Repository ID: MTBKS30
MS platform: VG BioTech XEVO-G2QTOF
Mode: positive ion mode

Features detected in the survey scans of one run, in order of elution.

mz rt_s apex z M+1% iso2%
314.138 346 2.7e2 - - -
745.143 346 2.0e2 - - -
423.290 346 1.7e2 - - -
513.211 348 5.1e2 - - -
531.225 348 4.5e2 - - -
639.187 348 4.0e2 - - -
551.289 348 3.2e2 - - -
219.175 348 2.2e2 - - -
161.131 348 2.0e2 - - -
139.110 348 1.9e2 - - -
133.099 348 1.6e2 - - -
269.227 348 1.3e2 - - -
747.144 349 4.7e2 - - -
570.234 349 3.6e2 - - -
201.160 349 2.3e2 - - -
121.100 349 1.4e2 - - -
305.247 352 2.4e2 - - -
538.217 353 2.7e2 - - -
163.038 353 2.4e2 - - -
467.246 353 1.9e2 - - -
445.292 353 1.7e2 - - -
165.126 353 1.2e2 - - -
632.274 355 4.4e2 - - -
1299.391 355 3.7e2 - - -
127.038 355 2.4e2 - - -
749.136 355 2.2e2 - - -
486.218 355 2.2e2 - - -
207.067 355 1.9e2 - - -
567.231 356 5.5e2 - - -
673.232 356 4.6e2 - - -
169.086 356 4.2e2 - - -
747.132 356 3.3e2 - - -
277.212 356 1.7e2 - - -
469.243 356 1.3e2 - - -
301.219 357 3.3e2 - - -
153.125 357 2.1e2 - - -
269.222 357 2.0e2 - - -
449.115 357 1.5e2 - - -
158.961 359 4.8e2 - - -
541.264 359 2.4e2 - - -
465.228 359 2.1e2 - - -
130.006 360 2.5e2 - - -
355.105 360 1.2e2 - - -
565.200 360 3.5e2 - - -
287.237 360 3.0e2 - - -
700.227 360 1.9e2 - - -
1082.752 360 1.9e2 - - -
147.116 360 1.7e2 - - -
155.105 360 1.3e2 - - -
572.261 361 3.1e2 - - -
644.257 361 1.1e2 - - -
1082.322 362 1.6e2 - - -
648.227 362 1.2e2 - - -
492.179 362 5.1e2 - - -
523.211 362 3.9e2 - - -
231.050 362 3.0e2 - - -
492.163 362 2.5e2 - - -
572.230 362 2.2e2 - - -
543.276 362 1.9e2 - - -
109.100 362 1.4e2 - - -
1082.619 362 1.4e2 - - -
946.497 362 1.3e2 - - -
545.230 363 3.5e2 - - -
646.397 363 3.2e2 - - -
570.232 363 2.7e2 - - -
1082.446 363 2.5e2 - - -
287.232 363 2.0e2 - - -
139.987 363 1.8e2 - - -
251.134 363 1.8e2 - - -
529.208 364 5.2e2 - - -
1082.604 364 2.0e2 - - -
558.256 364 1.8e2 - - -
626.211 364 1.8e2 - - -
526.220 364 1.6e2 - - -
121.099 364 1.5e2 - - -
527.183 364 5.8e2 - - -
563.182 364 3.0e2 - - -
169.976 364 2.7e2 - - -
648.205 364 2.1e2 - - -
630.279 364 1.3e2 - - -
465.218 364 1.3e2 - - -
547.209 365 1.6e2 - - -
441.296 365 4.7e2 - - -
678.344 365 1.7e2 - - -
626.191 365 1.6e2 - - -
163.038 366 3.0e2 - - -
661.141 366 1.7e2 - - -
133.101 366 1.7e2 - - -
231.050 366 1.2e2 - - -
525.231 366 4.9e2 - - -
640.216 366 3.2e2 - - -
498.240 366 3.0e2 - - -
496.243 366 1.4e2 - - -
661.163 366 1.3e2 - - -
640.235 368 3.4e2 - - -
625.177 368 3.0e2 - - -
130.009 368 2.6e2 - - -
1082.900 368 1.7e2 - - -
602.286 368 1.6e2 - - -
538.209 368 4.3e2 - - -
